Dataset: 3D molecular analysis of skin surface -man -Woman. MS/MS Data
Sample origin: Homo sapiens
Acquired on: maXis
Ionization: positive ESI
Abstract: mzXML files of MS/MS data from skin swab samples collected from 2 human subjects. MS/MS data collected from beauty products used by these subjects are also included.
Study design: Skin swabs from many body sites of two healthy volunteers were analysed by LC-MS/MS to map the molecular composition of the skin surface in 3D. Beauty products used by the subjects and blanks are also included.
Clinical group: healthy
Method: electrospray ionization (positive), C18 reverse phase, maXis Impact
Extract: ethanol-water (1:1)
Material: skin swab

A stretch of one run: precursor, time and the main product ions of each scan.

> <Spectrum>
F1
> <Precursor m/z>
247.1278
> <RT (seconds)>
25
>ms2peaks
113.073 ... 199
118.085 ... 764
126.019 ... 257
129.048 ... 282
132.100 ... 232
166.082 ... 183
183.038 ... 224
185.085 ... 195
192.106 ... 187
197.109 ... 216
204.126 ... 199
217.069 ... 191
217.151 ... 203
225.184 ... 257
228.984 ... 191
229.121 ... 328
232.075 ... 208
247.127 ... 1000
END

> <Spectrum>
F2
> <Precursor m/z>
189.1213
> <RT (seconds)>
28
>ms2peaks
108.940 ... 522
113.025 ... 356
116.071 ... 583
128.159 ... 304
130.050 ... 296
132.102 ... 1000
133.022 ... 435
142.930 ... 409
143.118 ... 313
144.122 ... 600
145.927 ... 443
162.100 ... 287
164.940 ... 278
169.079 ... 383
171.119 ... 261
177.112 ... 452
178.963 ... 330
189.122 ... 330
END

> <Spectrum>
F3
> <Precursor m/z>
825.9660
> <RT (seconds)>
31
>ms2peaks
227.946 ... 451
228.117 ... 402
236.955 ... 394
245.883 ... 336
265.907 ... 410
269.898 ... 336
300.855 ... 385
311.891 ... 328
314.116 ... 336
337.898 ... 672
354.127 ... 451
447.931 ... 385
576.969 ... 336
581.940 ... 344
660.927 ... 344
693.920 ... 344
695.978 ... 377
825.959 ... 1000
END

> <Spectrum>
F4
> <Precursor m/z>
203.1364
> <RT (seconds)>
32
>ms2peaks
81.036 ... 275
102.048 ... 295
107.081 ... 289
110.973 ... 275
111.019 ... 342
112.055 ... 309
132.101 ... 1000
141.092 ... 315
144.094 ... 295
146.062 ... 289
162.113 ... 335
173.124 ... 335
189.070 ... 282
189.130 ... 342
199.064 ... 282
200.973 ... 302
201.077 ... 282
203.139 ... 618
END

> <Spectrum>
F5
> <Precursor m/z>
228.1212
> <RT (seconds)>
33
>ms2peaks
97.986 ... 336
114.956 ... 458
116.071 ... 785
116.971 ... 402
121.037 ... 383
141.959 ... 346
148.992 ... 421
158.958 ... 383
161.144 ... 448
163.945 ... 336
186.959 ... 1000
209.106 ... 336
211.201 ... 365
226.030 ... 654
226.051 ... 346
226.084 ... 374
226.114 ... 486
228.122 ... 916
END

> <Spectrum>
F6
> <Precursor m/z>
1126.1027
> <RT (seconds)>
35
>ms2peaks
81.105 ... 480
167.937 ... 410
188.070 ... 1000
194.914 ... 460
203.129 ... 370
205.025 ... 400
205.097 ... 600
273.191 ... 340
299.111 ... 340
363.207 ... 350
589.610 ... 600
678.019 ... 440
690.958 ... 690
880.432 ... 450
919.104 ... 390
922.018 ... 950
923.513 ... 430
943.996 ... 360
END

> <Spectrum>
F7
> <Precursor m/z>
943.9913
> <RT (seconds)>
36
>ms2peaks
132.123 ... 302
147.081 ... 164
176.107 ... 154
232.012 ... 195
324.942 ... 174
340.053 ... 185
389.144 ... 164
441.978 ... 190
447.750 ... 149
484.871 ... 133
492.898 ... 149
628.811 ... 185
683.029 ... 200
702.130 ... 164
717.944 ... 174
734.113 ... 190
854.890 ... 200
943.987 ... 1000
END

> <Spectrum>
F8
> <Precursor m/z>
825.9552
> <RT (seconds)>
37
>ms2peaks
166.026 ... 139
205.102 ... 136
245.898 ... 156
252.882 ... 129
263.903 ... 214
294.995 ... 129
315.897 ... 166
409.992 ... 132
458.860 ... 169
511.991 ... 146
531.951 ... 132
562.008 ... 153
626.029 ... 207
693.939 ... 132
705.985 ... 166
706.890 ... 139
822.716 ... 166
825.961 ... 1000
END

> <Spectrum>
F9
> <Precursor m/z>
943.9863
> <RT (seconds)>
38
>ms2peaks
116.077 ... 209
168.076 ... 291
332.963 ... 209
439.016 ... 297
601.173 ... 169
637.118 ... 192
639.803 ... 169
646.041 ... 145
678.956 ... 169
691.031 ... 238
717.432 ... 233
831.020 ... 262
847.944 ... 279
854.919 ... 180
883.654 ... 99
890.322 ... 267
930.318 ... 169
943.994 ... 1000
END

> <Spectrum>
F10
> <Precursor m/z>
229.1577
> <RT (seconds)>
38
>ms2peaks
101.899 ... 667
116.065 ... 428
128.947 ... 683
137.968 ... 857
145.932 ... 159
157.104 ... 730
163.003 ... 968
169.045 ... 286
183.108 ... 746
183.925 ... 778
185.190 ... 603
187.113 ... 810
191.136 ... 492
195.111 ... 159
212.087 ... 842
217.148 ... 714
222.890 ... 619
227.087 ... 1000
END

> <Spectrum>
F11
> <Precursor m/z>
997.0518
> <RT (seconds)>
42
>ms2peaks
94.056 ... 373
251.100 ... 324
460.964 ... 275
653.010 ... 310
711.920 ... 366
765.992 ... 282
816.681 ... 260
881.153 ... 416
890.868 ... 401
918.476 ... 338
919.459 ... 275
922.002 ... 1000
923.003 ... 500
923.023 ... 416
923.362 ... 268
944.026 ... 289
964.617 ... 282
993.942 ... 289
END

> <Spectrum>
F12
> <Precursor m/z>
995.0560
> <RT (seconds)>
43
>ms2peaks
228.078 ... 222
250.076 ... 326
343.168 ... 237
533.996 ... 281
560.028 ... 222
594.438 ... 244
611.061 ... 363
747.013 ... 215
761.108 ... 274
787.373 ... 289
790.610 ... 326
848.408 ... 252
872.055 ... 274
884.358 ... 274
894.073 ... 385
922.005 ... 1000
923.008 ... 230
927.382 ... 230
END
